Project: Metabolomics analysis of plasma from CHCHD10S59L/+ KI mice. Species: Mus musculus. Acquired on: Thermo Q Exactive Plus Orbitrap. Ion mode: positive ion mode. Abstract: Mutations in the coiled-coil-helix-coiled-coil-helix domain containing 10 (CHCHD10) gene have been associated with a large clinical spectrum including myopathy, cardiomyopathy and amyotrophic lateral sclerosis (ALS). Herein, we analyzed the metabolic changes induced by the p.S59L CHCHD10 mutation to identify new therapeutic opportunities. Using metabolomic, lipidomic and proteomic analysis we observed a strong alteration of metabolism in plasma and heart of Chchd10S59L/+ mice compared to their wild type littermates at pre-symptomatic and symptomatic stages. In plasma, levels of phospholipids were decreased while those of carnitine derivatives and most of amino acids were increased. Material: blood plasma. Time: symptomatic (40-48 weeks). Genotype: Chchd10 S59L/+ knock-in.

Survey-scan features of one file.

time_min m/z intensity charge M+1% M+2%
2.07 154.123 4.7e7 1 10 -
2.07 199.181 3.4e6 - - -
2.08 171.150 1.1e8 1 9 -
2.08 214.156 8.0e7 1 11 -
2.08 197.129 1.0e7 - - -
2.08 137.096 3.1e6 1 11 -
2.10 254.148 3.0e6 1 13 -
2.11 239.150 1.0e7 1 11 -
2.17 285.182 3.7e6 1 16 -
2.20 141.091 1.3e7 1 9 -
2.20 176.129 8.6e6 1 9 -
2.20 158.118 7.9e6 - - -
2.20 97.065 3.3e6 - - -
2.23 154.050 4.9e6 1 9 -
2.23 136.040 3.1e6 1 9 -
2.24 153.066 1.3e7 1 8 -
2.29 157.134 1.7e7 - - -
2.29 200.140 1.5e7 1 10 -
2.29 140.107 6.8e6 1 9 -
2.29 74.097 3.3e6 1 4 -
2.29 183.113 2.4e6 1 9 -
2.34 242.139 8.1e6 1 13 1
2.37 300.203 2.4e6 - - -
2.37 264.121 2.5e6 1 15 -
2.37 245.150 2.5e6 1 20 -
2.38 283.176 3.6e6 - - -
2.38 438.094 2.6e6 1 20 28
2.38 118.087 3.1e6 - - -
2.41 224.084 3.3e8 1 13 33
2.41 207.058 1.2e8 1 13 32
2.41 125.016 5.8e7 - - -
2.41 179.063 2.2e7 1 12 31
2.41 127.013 1.6e7 1 8 -
2.41 416.112 1.1e7 1 21 27
2.41 166.042 2.4e6 - - -
2.41 206.074 4.8e6 - - -
2.41 163.031 2.9e6 1 14 -
2.42 126.019 4.2e6 - - -
2.42 189.047 2.5e6 - - -
2.44 203.053 1.8e7 1 8 2
2.45 375.211 4.2e7 - - -
2.45 116.071 2.8e6 - - -
2.46 376.215 9.8e6 1 12 4
2.47 198.098 5.6e6 1 7 -
2.50 180.087 4.0e6 - - -
2.53 180.033 3.3e6 - - -
2.54 427.118 3.1e7 1 19 4
2.54 289.177 5.6e6 1 15 -
2.54 240.171 5.2e6 - - -
2.54 137.046 4.2e6 - - -
2.56 144.066 2.7e6 1 8 -
2.60 241.082 2.8e6 1 11 -
2.60 257.075 3.8e6 1 10 -
2.65 254.095 1.5e7 - - -
2.65 256.092 4.9e6 1 14 -
2.67 112.051 2.3e6 1 4 -
2.72 163.087 3.8e6 - - -
2.76 288.290 2.7e6 - - -
2.77 253.101 3.4e6 1 11 -
2.86 221.111 5.9e6 1 13 -
2.87 134.082 4.7e6 - - -
2.87 627.537 2.9e6 1 48 15
2.89 242.076 1.9e7 - - -
2.89 205.042 5.3e6 1 14 32
2.89 177.047 3.6e6 - - -
2.90 223.053 5.7e6 1 13 32
2.98 256.300 3.0e6 - - -
2.98 333.164 9.3e6 1 19 -
3.07 118.087 2.9e6 1 9 -
3.08 207.039 2.6e6 - - -
3.09 240.079 2.8e8 1 13 32
3.10 195.058 3.0e7 1 12 32
3.10 177.047 1.2e7 1 12 32
3.10 222.069 7.9e6 1 12 31
3.10 205.042 7.7e6 - - -
3.10 151.031 6.9e6 1 10 28
3.10 115.055 2.4e6 - - -
3.11 407.201 4.5e6 - - -
3.11 209.073 2.5e6 - - -
3.13 118.087 2.9e6 - - -
3.15 116.071 3.2e6 - - -
3.15 296.170 2.6e6 - - -
3.18 154.123 4.4e6 - - -
3.19 238.100 6.1e8 1 14 33
3.19 125.016 2.4e7 1 8 28
3.19 207.058 1.8e7 1 13 32
3.19 214.155 9.4e6 1 12 -
3.19 179.063 6.6e6 - - -
3.20 171.150 9.3e6 - - -
3.20 220.089 6.6e6 1 14 30
3.23 116.071 3.0e6 - - -
3.27 118.087 3.0e6 - - -
3.27 319.148 4.5e6 1 19 -
3.30 305.133 8.5e6 - - -
3.45 170.082 7.3e6 1 8 -
3.52 112.051 1.0e7 1 5 -
3.54 455.190 2.3e6 1 20 4
3.55 242.095 4.4e6 1 13 -
3.74 305.133 1.7e7 1 17 4
3.74 126.067 2.3e6 1 6 -
3.78 253.101 3.3e7 1 13 1
3.80 160.076 3.4e6 1 12 -
3.85 114.067 1.7e8 1 4 -
3.85 227.126 5.8e6 1 9 -
3.90 116.071 2.9e6 - - -
3.94 339.229 2.5e7 1 20 2
3.94 254.095 6.5e7 1 14 32
3.96 122.097 3.0e6 - - -
3.97 446.249 1.1e7 1 26 2
4.18 359.143 2.7e6 - - -
4.26 189.088 2.8e6 1 7 -
4.32 254.095 3.0e7 1 14 31
4.67 126.022 7.3e7 1 2 1
4.69 128.018 3.5e6 1 3 -
4.69 251.037 2.3e6 1 5 10
4.81 74.072 2.5e6 - - -
4.83 426.359 3.6e6 1 27 -
4.90 130.098 1.1e7 1 5 -
4.90 70.066 5.1e6 1 4 -
4.90 112.088 3.0e6 - - -
4.99 302.197 1.9e7 1 17 -
5.02 400.344 6.4e6 1 25 4
5.02 192.160 5.2e6 1 10 -
5.09 74.097 7.6e6 1 5 -
5.13 158.154 4.6e6 1 10 -
5.41 146.093 5.5e6 1 6 -
5.41 88.076 2.5e6 - - -
5.49 267.117 5.6e6 1 15 5
5.65 167.093 4.1e6 1 8 -
5.90 118.066 6.0e6 1 9 -
5.91 188.071 1.3e8 1 12 -
5.91 205.098 6.7e7 1 14 -
5.91 146.060 9.5e6 1 12 -
5.91 144.081 4.3e6 1 12 -
5.91 132.081 2.4e6 1 10 -
5.91 159.092 4.3e6 - - -
5.92 321.128 7.6e6 1 16 5
5.95 249.062 2.8e6 1 14 -
5.99 248.126 2.8e6 1 13 -
6.03 202.180 9.2e6 1 12 -
6.07 294.940 1.2e7 1 5 -
6.07 431.918 4.6e6 - - -
6.08 227.955 9.3e6 - - -
6.10 430.915 6.4e7 - - -
6.10 362.927 5.1e7 1 6 -
6.10 498.903 3.6e7 1 8 -
6.10 566.890 3.0e7 - - -
6.10 634.878 2.3e7 1 11 -
6.10 702.866 1.9e7 1 11 -
6.10 770.854 1.7e7 - - -
6.10 838.842 6.4e6 - - -
6.10 200.090 3.4e6 - - -
6.10 228.956 3.4e6 - - -
6.10 736.860 3.0e6 - - -
6.10 158.964 9.2e7 1 2 1
6.10 226.952 2.6e8 - - -
6.10 90.977 1.0e8 1 1 -
6.10 146.082 3.1e6 - - -
6.10 172.095 2.6e6 - - -
6.11 804.848 4.0e6 - - -
6.11 567.894 2.9e6 1 42 4
6.26 267.117 2.9e6 1 15 5
6.27 120.081 2.4e7 1 9 -
6.27 166.087 2.4e7 1 10 -
6.27 210.051 1.3e7 - - -
6.27 346.026 3.5e6 1 13 2
6.27 103.055 2.8e6 - - -
6.32 122.097 3.6e6 - - -
6.37 202.180 1.2e8 1 12 1
6.57 87.101 2.6e6 - - -
6.58 132.102 6.8e7 1 7 -
6.58 86.097 4.5e7 1 0 -
6.58 176.066 1.1e7 1 7 1
6.71 226.046 3.3e6 1 10 -
6.72 182.082 8.4e6 1 10 1
6.72 165.055 2.9e6 - - -
6.72 136.076 3.3e6 1 9 -
6.76 132.102 1.5e7 1 7 -
6.76 86.097 1.2e7 1 5 -
6.79 208.014 2.9e6 1 8 15
6.80 274.874 2.9e6 1 4 22
6.82 122.925 9.1e7 1 1 16
6.82 206.886 5.5e7 1 2 22
6.82 292.846 1.6e7 - - -
6.82 710.657 3.0e6 1 10 66
6.82 794.619 2.4e6 - - -
6.82 290.848 5.6e7 - - -
6.82 542.733 1.7e7 - - -
6.82 458.771 1.4e7 1 6 42
6.82 374.810 4.5e6 - - -
6.82 626.695 4.3e6 1 9 60
6.83 544.731 8.1e6 1 8 -
6.89 834.604 1.2e7 1 49 15
6.89 832.590 3.0e6 1 50 -
6.92 114.032 4.6e6 1 4 9
6.93 225.971 2.9e6 - - -
6.94 848.561 4.5e6 1 54 -
6.94 76.077 6.7e7 - - -
6.94 810.604 3.2e7 1 50 -
6.96 151.144 2.4e7 1 7 -
6.96 133.032 2.6e6 - - -
6.96 150.059 9.2e6 1 6 -
6.97 844.529 1.3e7 1 47 20
6.97 806.573 8.6e7 1 52 20
6.98 478.294 2.4e6 1 25 -
7.02 782.572 6.1e7 1 49 -
7.02 820.528 1.4e7 1 47 -
7.03 454.294 2.4e6 1 24 4
7.04 812.619 2.3e7 1 52 26
7.04 768.593 2.6e6 1 47 -
7.05 780.557 7.1e6 1 47 -
7.05 815.638 2.4e6 1 45 -
7.08 800.619 4.7e6 1 50 21
7.10 826.569 5.1e6 1 39 14
7.10 822.543 6.5e6 1 45 -
7.12 786.603 3.8e8 1 48 23
7.12 784.588 9.4e7 1 48 -
7.12 824.559 2.3e7 1 45 -
7.14 782.572 2.3e7 1 47 -
7.15 774.603 6.7e6 1 44 13
7.16 772.588 1.7e7 1 47 -
7.18 798.543 1.8e7 1 43 16
7.19 146.082 6.2e6 - - -
7.19 760.586 3.2e8 1 42 11
7.19 184.074 1.4e7 - - -
7.19 125.000 4.4e6 - - -
7.19 98.985 3.0e6 - - -
7.21 758.572 5.1e8 1 47 -
7.22 780.554 1.1e7 1 47 -
7.22 796.528 2.2e7 1 48 -
7.22 756.557 6.2e6 1 50 -
7.22 746.608 3.7e6 1 44 11
7.24 746.572 7.3e6 1 41 15
7.25 744.557 5.0e6 1 46 -
7.28 816.577 1.7e7 1 48 13
7.28 732.556 9.3e6 1 43 -
7.28 800.583 1.6e7 1 49 21
7.30 734.572 2.6e7 1 43 11
7.30 814.562 4.1e6 1 50 -
7.30 798.568 4.0e6 1 50 -
7.30 772.527 2.8e6 1 44 16
7.38 788.546 2.8e7 1 46 -
7.38 774.566 8.4e6 1 40 -
7.38 826.502 3.0e6 1 47 -
7.38 810.506 2.4e6 - - -
7.40 772.551 2.4e7 1 47 -
7.41 790.554 3.4e6 - - -
7.42 150.113 3.5e7 1 0 1
7.42 172.095 6.9e6 1 7 -
7.42 132.102 3.2e6 - - -
7.42 151.116 2.4e6 1 3 -
7.46 378.782 2.5e6 2 47 -
7.49 120.102 9.1e6 1 5 1
7.50 102.092 3.5e6 - - -
7.51 818.593 9.3e6 1 47 13
7.55 816.578 3.1e6 1 50 -
7.55 72.082 5.4e7 1 0 -
7.55 118.087 5.1e7 1 6 -
7.55 73.085 2.5e6 - - -
7.62 790.562 1.6e7 1 46 12
7.62 567.239 7.6e6 - - -
7.65 568.242 2.3e6 - - -
7.68 159.077 2.8e6 - - -
7.82 567.239 2.7e6 1 32 6
7.84 282.121 3.2e6 1 12 1
7.97 678.473 1.0e7 1 40 8
7.99 680.452 2.6e6 1 39 9
8.01 676.457 2.5e6 - - -
8.03 232.155 5.2e6 1 12 -
8.06 104.080 2.5e6 - - -
8.09 104.108 8.5e8 1 0 -
8.09 105.111 4.8e7 1 2 -
8.09 60.082 4.3e6 - - -
8.14 694.468 2.7e6 1 34 10
8.17 664.457 3.4e6 1 37 9
8.17 662.441 2.6e6 1 35 -
8.18 650.441 2.1e7 1 38 9
8.34 666.436 5.8e6 1 34 8
8.35 813.687 8.3e6 1 50 14
8.35 811.672 4.6e6 1 53 -
8.39 636.426 6.4e6 1 35 7
8.49 120.066 1.3e7 1 5 -
8.49 74.061 5.4e6 1 3 -
8.49 102.056 4.5e6 - - -
8.50 160.134 2.3e8 1 8 -
8.57 137.071 4.7e7 1 8 -
8.69 130.087 1.2e7 1 7 -
8.72 525.191 4.6e6 1 27 3
8.73 218.139 1.1e7 1 10 1
8.80 703.577 3.2e7 1 44 10
8.80 725.559 3.2e6 1 45 11
8.80 741.534 2.5e6 1 46 14
8.84 701.562 7.7e6 1 44 -
8.86 622.410 4.4e6 1 33 7
8.86 118.062 2.5e6 1 4 -
8.86 689.562 3.4e6 1 42 11
8.86 215.114 3.0e6 1 8 -
8.87 90.056 1.2e7 1 3 1
8.88 606.378 3.2e6 1 33 -
8.93 116.071 1.9e8 1 6 -
8.93 70.066 3.7e7 1 0 -
9.00 106.051 5.7e6 - - -
9.01 610.374 3.4e6 1 34 7
9.02 235.093 3.1e6 1 10 1
9.06 344.219 2.8e6 1 19 3
9.08 594.378 4.7e6 1 33 7
9.09 157.098 3.3e6 1 7 -
9.12 132.066 7.1e6 1 6 1
9.16 190.083 2.7e6 1 6 2
9.22 118.087 7.3e7 1 6 -
9.22 72.082 8.6e6 1 4 -
9.25 596.358 4.9e6 1 31 7
9.28 568.342 4.3e6 1 34 6
9.31 148.061 1.5e7 1 5 -
9.31 130.050 3.9e6 1 5 -
9.34 544.341 7.1e6 1 30 -
9.36 524.372 1.0e8 1 29 5
9.36 184.074 3.2e6 1 6 -
9.37 546.356 4.2e6 1 29 4
9.39 104.108 5.8e6 1 5 -
9.42 638.276 8.6e6 1 33 7
9.43 522.357 5.4e7 1 29 -
9.44 90.056 7.4e6 1 4 1
9.48 146.118 2.2e7 1 8 -
9.48 552.404 4.8e6 1 29 -
9.48 510.357 4.0e6 1 29 -
9.51 204.124 4.3e8 1 10 1
9.51 85.029 3.5e6 1 5 -
9.51 145.050 2.4e6 - - -
9.51 133.061 3.9e6 1 5 -
9.52 430.128 2.7e7 1 22 34
9.52 497.160 3.9e6 1 27 4
9.53 520.341 7.0e7 1 28 5
9.53 203.114 2.8e6 - - -
9.56 550.388 1.1e7 1 30 6
9.56 538.388 8.1e6 1 31 7
9.58 568.341 3.6e7 1 35 7
9.59 496.341 2.4e8 1 27 4
9.59 184.074 8.6e6 1 5 -
9.59 518.323 4.2e6 1 29 -
9.59 534.297 2.9e6 1 27 -
9.61 627.411 8.8e6 1 29 7
9.63 132.077 1.6e8 1 5 -
9.63 263.147 3.8e6 1 11 -
9.63 90.056 3.7e6 1 5 -
9.64 548.373 3.5e6 1 32 6
9.64 655.442 1.7e7 1 33 8
9.65 544.341 3.4e7 1 32 -
9.66 116.071 2.6e6 - - -
9.67 562.329 5.7e6 1 28 9
9.67 524.372 4.9e8 1 29 5
9.67 146.082 5.8e6 - - -
9.68 535.357 5.8e6 2 62 -
9.68 592.347 3.2e6 1 42 14
9.68 546.356 1.7e7 1 30 -
9.68 104.108 1.3e7 1 5 -
9.68 494.326 5.1e6 1 22 -
9.70 110.009 2.8e6 1 4 16
9.70 151.036 1.6e7 1 13 14
9.71 104.071 5.3e6 1 5 -
9.71 192.062 2.5e6 - - -
9.72 128.020 2.7e6 - - -
9.73 590.332 2.4e6 1 44 17
9.73 522.357 2.8e8 1 29 -
9.74 533.341 4.1e6 2 66 -
9.74 524.362 1.2e7 1 10 -
9.77 510.357 3.0e7 1 26 5
9.77 560.313 5.6e6 1 29 8
9.78 116.071 2.5e6 - - -
9.78 148.080 2.7e6 - - -
9.80 118.087 4.9e6 - - -
9.80 315.116 3.3e6 1 16 14
9.81 147.077 6.4e7 1 6 1
9.81 130.050 3.7e7 1 6 1
9.81 84.045 6.0e6 1 6 -
9.81 558.297 6.9e6 1 27 6
9.81 542.324 6.7e6 - - -
9.82 531.326 3.9e6 2 62 -
9.83 520.341 3.6e8 1 29 5
9.84 508.341 4.3e6 1 33 -
9.85 519.326 5.4e6 2 59 -
9.85 143.082 2.5e6 1 10 -
9.86 104.108 8.6e6 - - -
9.86 146.081 5.2e6 - - -
9.87 478.330 2.4e6 1 48 -
9.88 496.341 1.1e9 1 27 5
9.88 184.074 5.2e6 - - -
9.90 507.325 8.8e6 2 71 -
9.90 754.994 4.1e6 2 97 -
9.90 564.316 3.7e6 1 42 17
9.90 104.108 1.0e7 1 7 -
9.91 534.297 6.4e6 - - -
9.92 518.324 8.7e6 - - -
9.93 497.160 3.9e6 1 26 -
9.95 510.393 2.4e6 1 29 -
9.98 494.326 3.8e7 1 26 -
10.00 482.326 1.4e7 1 25 4
10.02 508.377 6.9e6 1 29 5
10.06 116.071 2.5e6 - - -
10.08 150.113 5.6e6 - - -
